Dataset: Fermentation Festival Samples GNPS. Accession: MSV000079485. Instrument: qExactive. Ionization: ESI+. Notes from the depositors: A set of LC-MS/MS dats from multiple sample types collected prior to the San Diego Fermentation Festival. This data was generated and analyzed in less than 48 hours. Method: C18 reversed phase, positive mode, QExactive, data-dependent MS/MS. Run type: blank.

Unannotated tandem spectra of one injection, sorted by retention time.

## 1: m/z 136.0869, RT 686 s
- 60-100%: 136.087
- 25-60%: 109.076
- 0-5%: 107.061,108.056,108.089,109.011,119.061,121.063

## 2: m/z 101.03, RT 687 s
- 60-100%: 101.035,101.071
- 5-25%: 101.108
- 0-5%: 100.957

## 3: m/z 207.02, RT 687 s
- 60-100%: 115.964
- 5-25%: 116.972,133.975,165.991,184.001,192.146

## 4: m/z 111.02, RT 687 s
- 60-100%: 102.957

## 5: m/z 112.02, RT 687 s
- 60-100%: 100.957

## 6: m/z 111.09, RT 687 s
- 60-100%: 111.092
- 0-5%: 102.956,106.015

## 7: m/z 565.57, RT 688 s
- 60-100%: 282.279,310.310
- 5-25%: 281.294,299.305,309.325,327.336

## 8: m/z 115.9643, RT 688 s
- 60-100%: 116.144
- 5-25%: 115.964,116.071,116.107

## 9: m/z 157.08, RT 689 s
- 60-100%: 115.964
- 25-60%: 157.084
- 5-25%: 133.975
- 0-5%: 111.075

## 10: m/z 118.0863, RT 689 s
- 60-100%: 118.086
- 25-60%: 100.112

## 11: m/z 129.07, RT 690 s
- 60-100%: 112.095
- 5-25%: 111.092
- 0-5%: 111.081

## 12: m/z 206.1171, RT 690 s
- 60-100%: 206.117
- 5-25%: 123.044,149.059,165.091,189.091
- 0-5%: 107.061,121.065,124.087,147.080,148.087,161.096,164.107,165.113,174.067,191.143

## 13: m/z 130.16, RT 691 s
- 60-100%: 130.159
- 25-60%: 112.967
- 0-5%: 113.964

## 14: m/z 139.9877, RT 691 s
- 60-100%: 116.972
- 5-25%: 122.071,123.067

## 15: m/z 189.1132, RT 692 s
- 60-100%: 148.087,189.113
- 25-60%: 107.061
- 0-5%: 121.973,172.087

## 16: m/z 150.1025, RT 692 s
- 60-100%: 150.102
- 5-25%: 109.076,110.084,133.076
- 0-5%: 108.081,110.060,122.032,122.097,123.091

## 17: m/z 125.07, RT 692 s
- 60-100%: 125.071
- 0-5%: 107.061,108.056

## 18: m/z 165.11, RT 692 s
- 60-100%: 148.087,165.113
- 25-60%: 107.061,124.087

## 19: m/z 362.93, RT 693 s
- 60-100%: 158.964
- 5-25%: 149.023,239.092,289.143,327.197,345.206
- 0-5%: 102.960,103.884,191.144,226.951,235.132,243.139,247.133,249.148,259.133,261.148,271.135,277.144,309.184

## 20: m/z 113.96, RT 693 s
- 60-100%: 113.964
- 25-60%: 100.006
- 0-5%: 109.011

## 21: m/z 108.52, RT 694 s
- 60-100%: 108.081

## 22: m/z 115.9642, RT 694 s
- 60-100%: 115.964
- 5-25%: 116.071
- 0-5%: 116.082,116.144

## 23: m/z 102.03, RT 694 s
- 60-100%: 100.006

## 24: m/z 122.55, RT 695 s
- 60-100%: 100.025
- 5-25%: 113.964,118.035
- 0-5%: 116.966,117.966

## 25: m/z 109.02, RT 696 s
- 60-100%: 109.076
- 25-60%: 109.101
- 5-25%: 109.065

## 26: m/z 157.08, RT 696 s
- 60-100%: 115.964
- 5-25%: 126.955,133.976,157.084
- 0-5%: 113.964,116.972,133.951,133.967,139.112,144.966,151.961,151.979

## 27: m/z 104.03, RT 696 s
- 60-100%: 101.139

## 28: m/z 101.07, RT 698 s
- 60-100%: 101.071
- 25-60%: 101.060,101.079
- 5-25%: 100.980

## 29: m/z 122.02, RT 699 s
- 60-100%: 116.966,122.019
- 5-25%: 104.009

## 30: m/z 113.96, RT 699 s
- 60-100%: 113.964
- 0-5%: 100.006,108.959

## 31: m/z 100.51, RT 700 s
- 60-100%: 100.076
- 0-5%: 100.112,100.957

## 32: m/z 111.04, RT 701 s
- 60-100%: 101.442

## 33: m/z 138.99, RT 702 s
- 60-100%: 115.970
- 5-25%: 113.964,116.972,121.028
- 0-5%: 114.971,121.040,121.101,131.974

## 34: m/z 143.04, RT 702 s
- 60-100%: 120.024
- 5-25%: 101.071,101.950,102.013,113.964,114.965,132.977
- 0-5%: 107.086,117.966,118.968,119.961,125.096,131.974,137.971

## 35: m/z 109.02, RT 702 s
- 60-100%: 109.065,109.101
- 25-60%: 109.076
- 0-5%: 107.664

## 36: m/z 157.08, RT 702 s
- 60-100%: 115.964,126.955,157.083
- 25-60%: 133.950,144.966
- 5-25%: 105.956,111.081,113.964,123.966,133.976,139.111,142.978,151.960
- 0-5%: 111.044,111.117,111.969,112.977,115.940,117.968,119.962,121.101,129.069

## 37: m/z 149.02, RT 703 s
- 60-100%: 149.023
- 25-60%: 130.966
- 5-25%: 105.034,107.951,115.970,121.029,125.961
- 0-5%: 107.086,111.045,113.964,121.101,121.966,131.049,138.986

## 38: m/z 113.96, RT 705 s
- 60-100%: 113.964
- 0-5%: 103.440

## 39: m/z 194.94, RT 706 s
- 60-100%: 194.943
- 5-25%: 109.959,141.970,163.076,170.973,171.977,177.163
- 0-5%: 126.040,133.086,135.044,153.948,176.932,177.092

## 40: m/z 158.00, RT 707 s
- 60-100%: 106.992,125.003
- 5-25%: 111.969
- 0-5%: 129.979,139.982,158.003
